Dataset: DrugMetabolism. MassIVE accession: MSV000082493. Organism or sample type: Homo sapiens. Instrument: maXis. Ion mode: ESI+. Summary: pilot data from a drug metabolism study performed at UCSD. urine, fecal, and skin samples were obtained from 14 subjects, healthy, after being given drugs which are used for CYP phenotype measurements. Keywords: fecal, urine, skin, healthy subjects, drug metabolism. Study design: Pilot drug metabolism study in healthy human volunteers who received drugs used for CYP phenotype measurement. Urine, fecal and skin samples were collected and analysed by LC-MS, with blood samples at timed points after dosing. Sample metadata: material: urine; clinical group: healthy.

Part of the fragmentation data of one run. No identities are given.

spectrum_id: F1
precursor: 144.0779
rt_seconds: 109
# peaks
peak 144.0787 999
peak 122.0137 135
peak 83.0159 130
peak 115.9672 48

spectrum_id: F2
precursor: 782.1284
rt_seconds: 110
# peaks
peak 144.0776 999
peak 161.1065 731
peak 622.0297 330
peak 162.1106 118
peak 502.9844 106
peak 163.1067 93
peak 454.9238 90
peak 607.7787 84
peak 145.0922 81
peak 153.0623 78
peak 621.0502 78
peak 450.7761 72
peak 315.0432 68
peak 684.2304 65

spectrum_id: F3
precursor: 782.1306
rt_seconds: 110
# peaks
peak 144.0795 999
peak 161.1053 929
peak 622.0209 399
peak 660.6475 99
peak 643.9841 96
peak 279.0465 93
peak 536.6088 93
peak 617.3741 93
peak 658.8173 89
peak 144.0574 86
peak 557.7062 86
peak 628.7040 86
peak 623.0170 83
peak 623.9623 83

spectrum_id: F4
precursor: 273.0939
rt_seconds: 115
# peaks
peak 199.0172 999
peak 273.0943 851
peak 181.0104 259
peak 204.0134 228
peak 228.0803 191
peak 131.0316 179
peak 256.1257 179
peak 254.1093 173
peak 214.9516 166
peak 127.0696 160
peak 144.0945 136
peak 149.0912 136
peak 212.0684 136
peak 200.0201 129

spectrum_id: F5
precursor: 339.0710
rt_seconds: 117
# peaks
peak 337.1037 999
peak 163.0370 406
peak 120.0763 61
peak 339.0702 53
peak 116.0639 38
peak 259.0329 38
peak 149.0429 35
peak 137.0613 34
peak 127.0357 33
peak 254.9566 30
peak 146.0501 29
peak 215.0785 29
peak 260.8948 29
peak 281.1305 29

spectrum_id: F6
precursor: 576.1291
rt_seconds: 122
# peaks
peak 415.0802 999
peak 397.0700 518
peak 416.0842 229
peak 236.0227 131
peak 218.0116 112
peak 254.0328 107
peak 327.0990 85
peak 398.0780 84
peak 454.1852 45
peak 180.0636 45
peak 210.0459 45
peak 345.1098 39
peak 192.0307 38
peak 353.0872 37

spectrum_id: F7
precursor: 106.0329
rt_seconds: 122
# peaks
peak 106.0332 999
peak 77.0322 247
peak 95.0417 127
peak 81.0321 74

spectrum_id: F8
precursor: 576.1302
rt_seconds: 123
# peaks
peak 415.0792 999
peak 397.0733 542
peak 416.0864 346
peak 236.0211 265
peak 254.0352 167
peak 327.1026 111
peak 192.0346 88
peak 180.0655 85
peak 210.0429 77
peak 398.0697 70
peak 251.1006 65
peak 353.0804 59
peak 174.0150 54
peak 175.0317 54

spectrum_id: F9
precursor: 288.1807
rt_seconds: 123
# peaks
peak 288.1804 999
peak 254.0339 141
peak 105.0273 99
peak 192.0355 87
peak 144.0979 79
peak 245.1070 64
peak 145.0499 62
peak 255.0437 62
peak 85.0598 56
peak 229.0997 52
peak 140.1045 50
peak 268.0309 50
peak 286.0787 50
peak 180.0633 48

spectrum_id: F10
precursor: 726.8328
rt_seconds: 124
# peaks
peak 726.8339 999
peak 368.1346 144
peak 684.3182 123
peak 345.1411 120
peak 555.2689 104
peak 627.2782 99
peak 669.3148 96
peak 717.3403 96
peak 554.7345 93
peak 546.0892 91
peak 626.2512 88
peak 683.8245 83
peak 718.8073 83
peak 354.6690 77

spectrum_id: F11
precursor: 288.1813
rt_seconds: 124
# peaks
peak 288.1820 999
peak 85.0581 132
peak 229.1027 81
peak 144.1005 51
peak 105.0274 37
peak 209.1200 36
peak 198.1180 29
peak 175.0757 25
peak 199.0910 25
peak 271.1041 24
peak 122.0283 22
peak 133.0970 22
peak 255.1704 21
peak 118.0943 20

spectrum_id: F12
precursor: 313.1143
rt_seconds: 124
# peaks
peak 181.0699 999
peak 149.0562 364
peak 313.1162 234
peak 182.0737 219
peak 311.1482 103
peak 202.0814 67
peak 227.0522 62
peak 150.0660 60
peak 191.9675 56
peak 224.1075 53
peak 181.1378 51
peak 213.0527 51
peak 227.0753 50
peak 179.9582 48

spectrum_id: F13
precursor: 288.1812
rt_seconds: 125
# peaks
peak 288.1808 999
peak 85.0598 103
peak 229.1074 96
peak 147.0720 62
peak 286.1504 40
peak 144.0961 38
peak 252.1198 38
peak 130.0502 31
peak 147.0343 31
peak 247.0838 29
peak 268.1442 28
peak 211.0949 27
peak 245.0680 25
peak 174.9609 24

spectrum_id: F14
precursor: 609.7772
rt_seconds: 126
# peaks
peak 609.7758 999
peak 147.0304 134
peak 602.2651 131
peak 544.3157 128
peak 379.9965 112
peak 507.2094 100
peak 601.2398 100
peak 203.0530 97
peak 201.1208 91
peak 550.1155 91
peak 324.9594 84
peak 596.7463 84
peak 284.0923 81
peak 456.2014 81

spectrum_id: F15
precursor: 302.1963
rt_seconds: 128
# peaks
peak 302.1948 999
peak 147.0434 234
peak 141.0882 189
peak 225.1108 146
peak 227.0026 110
peak 85.0234 108
peak 244.0283 106
peak 243.1216 101
peak 244.0552 99
peak 221.1289 95
peak 144.0998 92
peak 172.0436 85
peak 261.0855 83
peak 280.0444 74

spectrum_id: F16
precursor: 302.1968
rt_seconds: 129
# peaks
peak 302.1978 999
peak 141.0868 222
peak 85.0268 187
peak 130.0533 184
peak 244.0268 151
peak 147.0430 145
peak 164.0675 126
peak 247.0888 110
peak 226.9973 103
peak 170.0986 100
peak 164.0382 97
peak 154.0291 93
peak 225.1122 93
peak 140.9893 90

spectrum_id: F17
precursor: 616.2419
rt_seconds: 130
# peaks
peak 616.2433 999
peak 255.1738 339
peak 301.1795 324
peak 122.0241 315
peak 287.1002 225
peak 540.0068 213
peak 422.1971 106
peak 302.1865 86
peak 527.1892 80
peak 393.9658 79
peak 283.1648 75
peak 255.1298 68
peak 265.1165 60
peak 273.1806 59

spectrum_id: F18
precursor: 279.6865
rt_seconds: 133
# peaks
peak 206.1508 999
peak 183.1491 494
peak 120.0812 204
peak 240.1667 182
peak 195.0917 176
peak 278.1536 176
peak 195.1470 170
peak 145.0839 165
peak 129.1013 159
peak 146.9994 159
peak 161.0579 148
peak 215.1417 148
peak 219.1003 148
peak 250.1560 148

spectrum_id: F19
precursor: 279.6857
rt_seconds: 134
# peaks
peak 206.1497 999
peak 183.1486 371
peak 120.0753 269
peak 107.0511 250
peak 151.1504 218
peak 207.1496 199
peak 84.0773 160
peak 149.0224 154
peak 204.1036 154
peak 233.0735 154
peak 163.1021 147
peak 184.1520 141
peak 254.9601 141
peak 99.0046 135

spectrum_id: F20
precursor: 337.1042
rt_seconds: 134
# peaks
peak 337.1041 999
peak 162.0525 761
peak 159.0280 94
peak 163.0613 69
peak 169.1313 60
peak 113.0137 40
peak 141.0100 36
peak 107.0365 34
peak 259.1131 30
peak 335.2072 29
peak 144.0517 28
peak 241.0563 26
peak 101.0309 26
peak 236.1073 24

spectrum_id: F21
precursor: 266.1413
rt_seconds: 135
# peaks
peak 266.1380 999
peak 207.0643 296
peak 85.0222 286
peak 130.0471 119
peak 147.0724 86
peak 249.0951 53
peak 208.0671 47
peak 248.0885 40
peak 144.1032 36
peak 181.0124 36
peak 129.0614 34
peak 123.0453 30
peak 219.1145 30
peak 102.0512 28

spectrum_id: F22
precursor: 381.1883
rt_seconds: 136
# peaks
peak 381.1872 999
peak 317.1875 354
peak 379.1159 112
peak 254.1618 108
peak 303.1827 108
peak 129.0951 100
peak 191.0909 86
peak 130.0832 84
peak 331.1737 81
peak 123.0784 79
peak 195.0491 76
peak 125.0683 74
peak 273.9824 72
peak 379.2132 72

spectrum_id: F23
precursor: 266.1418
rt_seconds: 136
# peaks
peak 266.1383 999
peak 85.0238 325
peak 207.0647 253
peak 130.0474 234
peak 248.0905 159
peak 144.1020 53
peak 129.0667 44
peak 188.0579 29
peak 137.0548 27
peak 196.0975 26
peak 84.0377 25
peak 186.0551 25
peak 209.1175 25
peak 211.1177 25

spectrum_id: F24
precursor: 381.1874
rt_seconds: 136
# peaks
peak 381.1900 999
peak 317.1903 358
peak 235.0821 136
peak 187.0774 122
peak 123.0798 88
peak 318.1593 83
peak 142.0957 71
peak 254.1554 71
peak 269.1873 71
peak 171.1057 69
peak 157.0725 65
peak 352.1645 64
peak 308.9033 60
peak 134.0574 56

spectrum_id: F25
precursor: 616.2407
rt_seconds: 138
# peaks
peak 616.2485 999
peak 440.2101 490
peak 301.1816 405
peak 352.9482 260
peak 539.9962 238
peak 393.9691 223
peak 329.9609 212
peak 477.9890 208
peak 289.9423 200
peak 558.0157 193
peak 255.1712 189
peak 288.9306 175
peak 283.1730 171
peak 311.1240 171

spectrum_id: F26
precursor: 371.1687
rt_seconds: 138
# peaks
peak 371.1682 999
peak 199.0225 726
peak 217.0295 718
peak 218.0389 194
peak 301.0829 175
peak 342.7004 93
peak 157.0102 84
peak 335.1697 84
peak 360.0111 84
peak 81.0621 79
peak 116.0675 79
peak 148.0401 79
peak 122.0243 76
peak 163.0002 73

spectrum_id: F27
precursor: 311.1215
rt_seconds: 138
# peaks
peak 311.1236 999
peak 198.0344 383
peak 154.0818 206
peak 172.1017 124
peak 180.0237 108
peak 281.0011 108
peak 137.0564 102
peak 153.0740 102
peak 179.1020 88
peak 201.1263 85
peak 264.1288 85
peak 305.0940 85
peak 134.0574 82
peak 149.0570 82

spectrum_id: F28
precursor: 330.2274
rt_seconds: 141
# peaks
peak 330.2271 999
peak 149.0580 217
peak 253.1400 190
peak 123.1161 73
peak 155.1018 66
peak 169.1177 61
peak 154.0856 57
peak 282.1009 48
peak 130.0700 46
peak 85.0206 44
peak 328.1763 43
peak 148.0416 41
peak 328.2083 36
peak 201.0755 35

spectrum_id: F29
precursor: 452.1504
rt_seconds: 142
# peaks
peak 452.1506 999
peak 300.1660 675
peak 285.1422 386
peak 331.1301 177
peak 301.1694 128
peak 152.0878 113
peak 299.1578 56
peak 332.1361 54
peak 149.0807 42
peak 286.1434 34
peak 165.0959 33
peak 330.1269 20
peak 257.1472 18
peak 153.0894 18

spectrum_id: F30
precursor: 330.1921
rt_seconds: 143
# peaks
peak 330.1921 999
peak 149.0568 373
peak 123.0764 189
peak 151.0753 147
peak 154.0859 140
peak 253.1078 84
peak 253.1433 82
peak 169.0825 81
peak 152.0766 79
peak 328.1753 67
peak 151.0548 66
peak 313.1135 56
peak 85.0241 55
peak 150.0571 47

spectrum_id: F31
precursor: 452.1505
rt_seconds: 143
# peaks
peak 452.1506 999
peak 300.1656 543
peak 285.1425 274
peak 331.1309 159
peak 152.0879 119
peak 301.1696 84
peak 286.1448 46
peak 299.1604 43
peak 165.0939 32
peak 332.1335 32
peak 282.1569 26
peak 149.0799 24
peak 257.1468 22
peak 271.1602 16

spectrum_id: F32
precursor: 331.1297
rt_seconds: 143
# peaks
peak 149.0573 999
peak 331.1277 919
peak 123.0778 237
peak 151.0732 224
peak 272.1475 193
peak 185.1725 114
peak 297.1409 96
peak 131.0623 91
peak 144.0876 88
peak 283.1194 88
peak 91.0469 86
peak 201.1158 83
peak 312.1729 83
peak 284.1874 81

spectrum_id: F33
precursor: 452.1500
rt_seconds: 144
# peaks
peak 452.1514 999
peak 300.1653 915
peak 285.1424 605
peak 331.1291 417
peak 152.0877 247
peak 301.1680 163
peak 253.1167 84
peak 165.0957 82
peak 269.1458 77
peak 182.0595 72
peak 450.1914 70
peak 286.1471 66
peak 299.1537 64
peak 207.1063 61

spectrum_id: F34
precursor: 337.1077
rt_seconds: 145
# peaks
peak 337.1044 999
peak 162.0518 67
peak 151.0699 38
peak 258.0755 33
peak 207.0691 31
peak 320.1277 26
peak 167.1084 23
peak 150.0261 22
peak 196.9419 22
peak 281.0563 20
peak 315.0569 18
peak 86.9862 18
peak 133.0613 18
peak 145.0373 17

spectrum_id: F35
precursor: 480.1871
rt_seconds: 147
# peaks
peak 480.1894 999
peak 304.1535 782
peak 203.0680 679
peak 305.1591 280
peak 204.0826 153
peak 239.0891 125
peak 306.1389 125
peak 477.2268 121
peak 156.0100 106
peak 203.0359 101
peak 171.0608 98
peak 201.0587 89
peak 163.0050 84
peak 181.0575 84

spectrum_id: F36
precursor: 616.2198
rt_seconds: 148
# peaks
peak 616.2213 999
peak 558.0175 719
peak 265.1069 696
peak 393.9636 674
peak 145.0594 561
peak 415.9799 561
peak 475.9899 494
peak 271.0328 483
peak 407.1641 449
peak 438.1658 449
peak 389.1476 427
peak 309.9478 415
peak 301.0969 404
peak 477.9785 404

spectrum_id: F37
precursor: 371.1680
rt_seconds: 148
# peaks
peak 176.0691 999
peak 371.1641 369
peak 195.1351 336
peak 177.0704 280
peak 130.0610 257
peak 217.0298 222
peak 198.0518 179
peak 199.0226 148
peak 292.1597 108
peak 195.1032 103
peak 203.0670 77
peak 137.1309 66
peak 369.1491 57
peak 196.1281 46

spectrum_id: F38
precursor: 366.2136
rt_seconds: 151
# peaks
peak 137.1305 999
peak 176.0684 273
peak 155.1421 269
peak 81.0648 222
peak 157.1195 95
peak 283.1414 78
peak 153.1113 73
peak 191.1234 71
peak 212.0715 69
peak 88.0356 62
peak 138.1344 62
peak 173.1278 55
peak 177.0760 55
peak 191.0659 55

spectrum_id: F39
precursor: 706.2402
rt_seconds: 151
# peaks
peak 644.0093 999
peak 327.1309 496
peak 706.2458 330
peak 645.0153 218
peak 328.1289 188
peak 329.1287 159
peak 310.0908 139
peak 275.1285 131
peak 551.2510 89
peak 337.1068 79
peak 216.0964 77
peak 335.1613 77
peak 225.0773 74
peak 703.2536 74

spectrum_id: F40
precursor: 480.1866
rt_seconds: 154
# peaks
peak 304.1545 999
peak 203.0688 841
peak 480.1851 615
peak 204.0722 130
peak 305.1562 117
peak 306.1565 77
peak 175.0728 45
peak 171.0427 40
peak 434.2394 38
peak 379.1107 37
peak 359.1398 36
peak 137.0560 30
peak 302.1397 30
peak 143.0420 29

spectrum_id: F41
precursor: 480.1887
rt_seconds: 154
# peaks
peak 480.1843 999
peak 304.1532 623
peak 203.0704 473
peak 305.1564 199
peak 204.0721 151
peak 379.1097 79
peak 189.0552 63
peak 283.1387 52
peak 271.0703 50
peak 286.1340 48
peak 400.1129 47
peak 157.0148 44
peak 463.5338 43
peak 472.8955 41

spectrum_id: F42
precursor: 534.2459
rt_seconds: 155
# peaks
peak 534.2490 999
peak 517.2981 114
peak 518.2551 106
peak 253.0913 88
peak 235.0917 83
peak 411.1724 83
peak 488.2442 80
peak 219.0226 78
peak 416.8951 78
peak 255.0382 72
peak 315.0812 72
peak 319.1593 72
peak 429.1840 72
peak 275.0839 70

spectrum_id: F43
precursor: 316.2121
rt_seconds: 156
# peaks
peak 316.2107 999
peak 149.0568 561
peak 155.1038 165
peak 157.0450 94
peak 314.1942 53
peak 257.1320 49
peak 99.0750 48
peak 194.9989 48
peak 169.0533 42
peak 147.1119 41
peak 258.9871 37
peak 183.0630 33
peak 215.0037 33
peak 300.1694 33

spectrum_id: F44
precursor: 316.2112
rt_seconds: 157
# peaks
peak 149.0575 999
peak 316.2125 956
peak 150.0632 233
peak 255.0254 108
peak 155.1048 103
peak 105.0266 73
peak 161.0772 73
peak 191.0053 71
peak 256.1591 67
peak 199.1308 65
peak 256.9882 65
peak 215.0031 60
peak 214.9743 58
peak 257.2780 58

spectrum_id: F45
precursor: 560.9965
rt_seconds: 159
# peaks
peak 561.0015 999
peak 185.1640 784
peak 543.3211 391
peak 213.1603 315
peak 347.2192 273
peak 513.2863 222
peak 329.2174 189
peak 244.1594 187
peak 328.1911 187
peak 486.3088 177
peak 86.0902 164
peak 185.1907 164
peak 399.7354 149
peak 186.1666 126

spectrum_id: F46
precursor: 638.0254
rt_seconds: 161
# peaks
peak 638.0255 999
peak 232.0937 410
peak 632.3568 252
peak 486.3092 232
peak 331.1584 186
peak 628.8378 164
peak 145.0579 151
peak 543.3221 150
peak 313.1497 148
peak 575.1795 143
peak 86.0928 115
peak 300.1708 113
peak 515.2738 112
peak 632.0278 106

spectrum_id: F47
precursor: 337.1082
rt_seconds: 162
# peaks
peak 337.1052 999
peak 85.0257 60
peak 277.0667 42
peak 175.0381 32
peak 150.0620 23
peak 261.1562 20
peak 144.0802 20
peak 323.0928 19
peak 250.9364 18
peak 188.0229 17
peak 236.9450 16
peak 86.0941 16
peak 237.1470 16
peak 233.1460 15

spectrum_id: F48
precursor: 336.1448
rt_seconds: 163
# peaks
peak 336.1412 999
peak 193.0480 339
peak 277.0714 328
peak 278.0735 179
peak 125.0218 171
peak 263.0771 119
peak 321.0673 104
peak 192.9957 101
peak 249.0729 101
peak 150.0548 89
peak 307.1421 86
peak 250.9409 82
peak 255.2126 82
peak 278.9691 78

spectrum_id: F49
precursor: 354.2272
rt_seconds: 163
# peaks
peak 354.2255 999
peak 352.2077 113
peak 352.1368 84
peak 91.0486 82
peak 181.1265 73
peak 221.0899 73
peak 85.0229 71
peak 273.1010 71
peak 311.1904 71
peak 291.1561 69
peak 295.0486 66
peak 157.0319 64
peak 295.1541 64
peak 261.0161 62

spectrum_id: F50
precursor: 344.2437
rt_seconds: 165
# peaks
peak 344.2465 999
peak 199.1802 561
peak 227.1756 241
peak 86.0904 213
peak 267.1625 167
peak 163.0683 153
peak 342.2325 149
peak 157.0464 100
peak 153.1232 97
peak 155.1137 92
peak 105.0303 90
peak 231.1668 80
peak 183.1197 79
peak 85.0216 72

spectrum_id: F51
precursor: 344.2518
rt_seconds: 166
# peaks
peak 199.1794 999
peak 227.1758 649
peak 86.0919 398
peak 228.1783 334
peak 342.2340 185
peak 231.1699 180
peak 183.1090 172
peak 135.1117 154
peak 153.1248 132
peak 267.1671 132
peak 165.1193 125
peak 123.1123 119
peak 163.0743 117
peak 95.0843 114

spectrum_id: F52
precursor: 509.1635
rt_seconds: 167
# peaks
peak 333.1334 999
peak 509.1619 455
peak 293.1501 126
peak 334.1382 124
peak 335.1397 95
peak 294.1470 86
peak 197.0758 84
peak 221.1315 75
peak 447.0635 71
peak 380.0288 62
peak 243.0444 60
peak 331.1176 55
peak 154.0532 53
peak 319.1506 53

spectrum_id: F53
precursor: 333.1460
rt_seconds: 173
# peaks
peak 333.1463 999
peak 182.0619 376
peak 150.0891 129
peak 152.0873 129
peak 300.1656 104
peak 151.0969 52
peak 168.0999 31
peak 120.0773 30
peak 183.0649 28
peak 136.0722 27
peak 149.0567 26
peak 331.2299 24
peak 299.1627 24
peak 153.0924 20

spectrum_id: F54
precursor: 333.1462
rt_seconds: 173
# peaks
peak 333.1464 999
peak 182.0616 256
peak 150.0894 95
peak 152.0872 85
peak 300.1661 57
peak 151.0970 34
peak 183.0638 25
peak 168.0996 19
peak 120.0773 15
peak 184.0598 12
peak 136.0722 11
peak 149.0582 10
peak 301.1684 10
peak 166.0297 7

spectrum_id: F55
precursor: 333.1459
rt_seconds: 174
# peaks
peak 333.1460 999
peak 182.0621 222
peak 152.0873 85
peak 150.0890 79
peak 300.1661 61
peak 151.0957 46
peak 120.0773 22
peak 168.0993 21
peak 149.0578 21
peak 136.0734 18
peak 299.1604 17
peak 301.1666 17
peak 183.0638 17
peak 184.0594 11

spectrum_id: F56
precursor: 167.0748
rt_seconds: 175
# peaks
peak 151.0970 999
peak 136.0726 775
peak 152.0990 121
peak 137.0762 115
peak 150.0878 77
peak 121.0870 65
peak 84.9549 47
peak 140.0349 47
peak 143.9881 36
peak 122.0935 32
peak 125.9838 29
peak 135.8912 21
peak 110.9711 20

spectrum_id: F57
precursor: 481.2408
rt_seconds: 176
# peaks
peak 305.2115 999
peak 269.1894 297
peak 306.2190 234
peak 287.1985 162
peak 305.1610 125
peak 302.1421 85
peak 145.0995 77
peak 141.0171 64
peak 159.0344 62
peak 288.2059 57
peak 304.1699 56
peak 257.1854 50
peak 270.1964 49
peak 172.1225 45

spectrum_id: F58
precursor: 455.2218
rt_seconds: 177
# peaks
peak 278.1747 999
peak 279.1907 271
peak 455.2226 211
peak 281.1846 31
peak 277.1605 26
peak 414.3071 23
peak 217.0251 22
peak 280.1776 20

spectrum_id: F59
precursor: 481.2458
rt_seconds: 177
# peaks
peak 305.2101 999
peak 269.1903 470
peak 479.2272 338
peak 287.1978 329
peak 306.2145 260
peak 303.1955 193
peak 159.0306 167
peak 135.1152 85
peak 141.0148 82
peak 288.1622 78
peak 285.1841 76
peak 168.0438 71
peak 243.1679 65
peak 270.1922 65

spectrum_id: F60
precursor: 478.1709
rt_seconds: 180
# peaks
peak 201.0534 999
peak 302.1377 477
peak 478.1767 399
peak 303.1974 147
peak 202.0546 137
peak 283.1077 88
peak 173.0589 84
peak 251.1887 84
peak 303.1511 84
peak 285.1853 78
peak 219.1767 63
peak 460.2696 63
peak 315.1126 61
peak 371.1359 61

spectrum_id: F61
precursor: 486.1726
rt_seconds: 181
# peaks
peak 310.1403 999
peak 486.1718 229
peak 311.1431 220
peak 328.1559 98
peak 312.1398 64
peak 288.1625 63
peak 255.2133 48
peak 289.1568 46
peak 307.2246 44
peak 429.1496 41
peak 232.9476 34
peak 332.0396 33
peak 382.0453 32
peak 461.1139 31

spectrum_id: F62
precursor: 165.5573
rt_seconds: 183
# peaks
peak 125.9837 999
peak 148.0699 845
peak 125.0541 819
peak 103.0243 743
peak 140.0026 717
peak 119.0799 640
peak 137.0614 589
peak 143.9952 589
peak 147.0380 512
peak 121.0992 487
peak 162.0031 410

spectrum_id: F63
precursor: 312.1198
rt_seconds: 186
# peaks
peak 310.2016 999
peak 312.1196 508
peak 85.0231 217
peak 251.1262 163
peak 149.0938 97
peak 149.0586 72
peak 121.1003 62
peak 144.0978 54
peak 252.1257 49
peak 157.0470 42
peak 131.0836 28
peak 273.0945 20
peak 278.1571 20

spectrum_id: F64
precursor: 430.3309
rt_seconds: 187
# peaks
peak 430.3337 999
peak 412.2834 110
peak 387.1262 77
peak 428.2971 77
peak 201.1662 73
peak 162.1365 71
peak 310.1946 68
peak 219.1332 60
peak 227.0703 60
peak 363.0437 57
peak 255.1690 55
peak 414.3083 55
peak 335.2349 53
peak 348.1147 53

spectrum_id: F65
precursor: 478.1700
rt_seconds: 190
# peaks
peak 175.0360 999
peak 302.1369 561
peak 426.2680 366
peak 300.1559 267
peak 333.2171 217
peak 121.0965 168
peak 303.1408 164
peak 462.2815 164
peak 217.0458 146
peak 272.1336 127
peak 176.0410 124
peak 209.1258 124
peak 301.1385 118
peak 282.2079 105

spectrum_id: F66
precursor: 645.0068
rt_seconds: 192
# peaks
peak 415.3194 999
peak 433.3232 325
peak 412.2835 252
peak 379.2934 248
peak 416.3133 229
peak 452.3455 213
peak 433.4201 174
peak 337.1046 170
peak 469.3597 159
peak 505.0707 151
peak 397.3083 143
peak 627.3790 139
peak 464.9992 136
peak 267.2081 132

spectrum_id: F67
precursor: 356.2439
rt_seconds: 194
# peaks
peak 356.2468 999
peak 130.0926 112
peak 109.0951 91
peak 313.9070 88
peak 133.0947 85
peak 250.9830 85
peak 210.0345 71
peak 213.0727 71
peak 225.1344 68
peak 153.1234 62
peak 273.2612 62
peak 298.1674 59
peak 269.1910 53
peak 297.1580 50

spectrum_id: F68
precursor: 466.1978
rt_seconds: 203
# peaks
peak 291.1204 999
peak 466.1973 870
peak 405.2600 316
peak 252.1266 133
peak 271.1961 125
peak 427.2646 125
peak 292.1269 120
peak 406.2041 105
peak 267.1159 99
peak 210.1211 95
peak 273.2104 88
peak 297.1298 82
peak 291.2311 77
peak 407.2780 75

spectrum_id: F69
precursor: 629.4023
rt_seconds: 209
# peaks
peak 399.3322 999
peak 417.3374 819
peak 381.3181 700
peak 593.3762 447
peak 418.3384 314
peak 575.3581 299
peak 400.3294 274
peak 382.3208 260
peak 414.2992 189
peak 363.3007 168
peak 415.3040 166
peak 435.3505 166
peak 594.3724 164
peak 611.3799 144

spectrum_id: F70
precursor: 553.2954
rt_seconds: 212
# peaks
peak 553.2958 999
peak 343.2640 147
peak 376.2415 115
peak 495.0215 112
peak 440.0313 87
peak 375.1789 81
peak 375.2434 81
peak 257.2142 78
peak 550.0201 78
peak 175.0728 75
peak 109.1003 72
peak 167.0688 72
peak 380.1429 69
peak 370.8904 66

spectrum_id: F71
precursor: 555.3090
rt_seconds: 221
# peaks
peak 555.3078 999
peak 333.1939 48
peak 183.0679 27
peak 274.1096 27
peak 319.2496 25
peak 391.2129 24
peak 147.0782 24
peak 271.2472 24
peak 454.4913 23
peak 187.1513 21
peak 377.2680 21
peak 188.1523 19
peak 211.1556 19
peak 378.2609 19

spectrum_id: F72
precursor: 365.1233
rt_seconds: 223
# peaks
peak 347.2912 999
peak 137.0867 702
peak 151.1041 702
peak 217.0722 621
peak 314.2060 567
peak 319.2816 567
peak 363.2978 567
peak 256.9931 540
peak 136.1198 513
peak 343.0445 513
peak 328.1796 486
peak 316.0240 459

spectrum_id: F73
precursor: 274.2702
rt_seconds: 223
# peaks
peak 256.2776 999
peak 210.0948 722
peak 209.1860 537
peak 221.1538 518
peak 169.9294 407
peak 192.9818 389
peak 117.0599 315
peak 99.9972 296
peak 174.0929 296
peak 212.9246 296
peak 212.9764 296

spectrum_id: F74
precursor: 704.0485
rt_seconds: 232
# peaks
peak 644.0074 999
peak 646.0128 274
peak 645.0013 200
peak 285.0540 67
peak 537.0011 64
peak 572.9719 64
peak 597.1899 62
peak 314.0221 57
peak 490.6909 57
peak 535.0790 57
peak 554.8566 57
peak 644.0897 57
peak 629.9184 54
peak 341.4144 52

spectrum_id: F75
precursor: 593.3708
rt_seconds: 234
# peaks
peak 417.3375 999
peak 399.3259 367
peak 418.3369 194
peak 575.3496 142
peak 381.3226 128
peak 417.2858 85
peak 147.1138 81
peak 576.3527 77
peak 557.3461 73
peak 510.5055 69
peak 271.1970 67
peak 363.3015 65
peak 417.0361 63
peak 561.1564 63

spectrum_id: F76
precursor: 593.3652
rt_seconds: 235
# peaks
peak 417.3350 999
peak 399.3230 307
peak 418.3417 230
peak 382.3129 209
peak 575.3597 160
peak 400.3308 121
peak 593.3647 100
peak 338.1092 67
peak 456.7940 67
peak 590.5837 67
peak 131.0297 65
peak 417.8562 63
peak 551.8518 63
peak 143.0488 58

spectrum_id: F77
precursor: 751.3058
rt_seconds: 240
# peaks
peak 437.1914 999
peak 438.1953 430
peak 439.1868 125
peak 356.4067 110
peak 337.1065 89
peak 116.9088 83
peak 690.9496 77
peak 604.9275 71
peak 673.0825 68
peak 713.0845 59
peak 164.9129 56
peak 312.8410 53
peak 690.0270 53
peak 499.0156 50

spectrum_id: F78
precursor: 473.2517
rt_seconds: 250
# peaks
peak 473.2560 999
peak 199.0193 275
peak 83.0192 94
peak 186.9879 91
peak 271.9993 82
peak 350.0474 82
peak 274.8233 74
peak 447.2041 68
peak 162.9766 65
peak 257.2326 62
peak 200.0228 60
peak 435.3184 57
peak 214.9891 54
peak 235.9800 54

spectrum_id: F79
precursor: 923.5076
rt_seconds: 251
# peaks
peak 473.2537 999
peak 474.2608 490
peak 922.0023 144
peak 258.2311 91
peak 257.2069 71
peak 521.0608 60
peak 806.1066 51
peak 523.1992 47
peak 475.2469 46
peak 508.2107 44
peak 468.2852 42
peak 469.2823 42
peak 862.0854 40
peak 607.1287 38

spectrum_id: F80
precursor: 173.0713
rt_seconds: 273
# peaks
peak 173.0748 999
peak 159.0052 101
peak 125.9604 73
peak 117.9542 66
peak 131.9824 66
peak 149.9312 57
peak 117.9314 54
peak 150.0095 54

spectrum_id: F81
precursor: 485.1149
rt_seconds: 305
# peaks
peak 485.1138 999
peak 299.0819 52
peak 225.0599 35
peak 157.9498 29
peak 172.0392 29
peak 300.0757 28
peak 450.7874 26
peak 301.0716 24
peak 426.9756 24
peak 216.9273 23
peak 226.0453 23
peak 348.8448 23
peak 375.1104 23
peak 327.8349 22

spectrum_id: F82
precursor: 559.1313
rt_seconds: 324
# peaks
peak 559.1287 999
peak 223.0602 66
peak 357.0674 56
peak 372.1042 51
peak 297.0820 46
peak 299.0756 44
peak 373.0967 41
peak 224.0558 38
peak 301.0637 37
peak 358.0785 31
peak 225.0431 27
peak 356.0721 27
peak 359.0624 24
peak 371.0984 21

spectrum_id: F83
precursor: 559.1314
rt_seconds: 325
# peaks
peak 559.1314 999
peak 357.0623 76
peak 223.0663 57
peak 373.1053 48
peak 374.1029 44
peak 356.0604 30
peak 224.0611 29
peak 283.0449 27
peak 299.0797 24
peak 225.0626 24
peak 300.0662 24
peak 301.0599 24
peak 373.0738 22
peak 358.0662 20

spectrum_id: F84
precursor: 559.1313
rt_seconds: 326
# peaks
peak 559.1299 999
peak 373.0977 114
peak 223.0721 112
peak 372.1039 101
peak 357.0654 97
peak 285.0037 82
peak 355.0659 72
peak 356.0742 72
peak 374.1012 72
peak 256.1075 70
peak 267.9892 67
peak 446.8914 65
peak 299.0722 61
peak 276.9572 57

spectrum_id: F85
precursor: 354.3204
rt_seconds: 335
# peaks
peak 331.3032 999
peak 354.3236 457
peak 332.2985 352
peak 313.2872 295
peak 95.0085 199
peak 77.0014 132
peak 117.0669 129
peak 75.0213 99
peak 233.0748 99
peak 295.2836 96
peak 314.2970 96
peak 142.0470 90
peak 336.2942 90
peak 85.0967 87

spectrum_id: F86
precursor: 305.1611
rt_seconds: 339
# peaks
peak 303.1417 999
peak 250.8780 972
peak 280.8955 945
peak 192.8959 891
peak 174.9530 729
peak 282.8957 729
peak 252.9036 648
peak 303.2921 594
peak 179.1841 513
peak 224.1221 513
peak 257.1488 513
peak 299.8943 486
peak 263.9641 432

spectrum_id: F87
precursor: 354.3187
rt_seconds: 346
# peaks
peak 331.3030 999
peak 313.2957 384
peak 354.3194 382
peak 131.0862 244
peak 332.3080 235
peak 76.9996 157
peak 333.2967 125
peak 105.0329 122
peak 117.0637 119
peak 285.2628 114
peak 314.3047 108
peak 89.0314 89
peak 293.1170 84
peak 333.9625 76

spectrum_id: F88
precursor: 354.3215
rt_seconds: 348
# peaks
peak 331.3024 999
peak 354.3192 724
peak 332.3049 402
peak 313.2882 357
peak 95.0109 192
peak 131.0913 155
peak 129.0688 141
peak 89.0386 134
peak 315.2736 124
peak 233.0774 120
peak 276.9262 117
peak 296.3138 117
peak 297.8985 117
peak 101.0345 113

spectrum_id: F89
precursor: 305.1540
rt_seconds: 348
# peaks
peak 305.1570 999
peak 259.2633 125
peak 280.9063 122
peak 252.8957 116
peak 167.9873 102
peak 137.1299 99
peak 216.8904 79
peak 150.0298 76
peak 253.9042 76
peak 164.9303 74
peak 113.0503 71
peak 269.1250 71
peak 299.8279 68
peak 303.1512 68

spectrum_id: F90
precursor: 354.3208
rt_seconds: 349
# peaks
peak 331.3008 999
peak 354.3205 729
peak 313.2929 320
peak 332.3068 315
peak 76.9989 125
peak 315.2919 113
peak 121.0622 108
peak 131.0878 105
peak 117.0678 100
peak 147.0837 100
peak 184.0732 100
peak 209.0748 85
peak 279.2215 83
peak 79.0163 80

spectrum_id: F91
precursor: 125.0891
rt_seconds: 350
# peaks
peak 125.0901 999
peak 115.9602 269
peak 102.9581 238
peak 83.0538 177
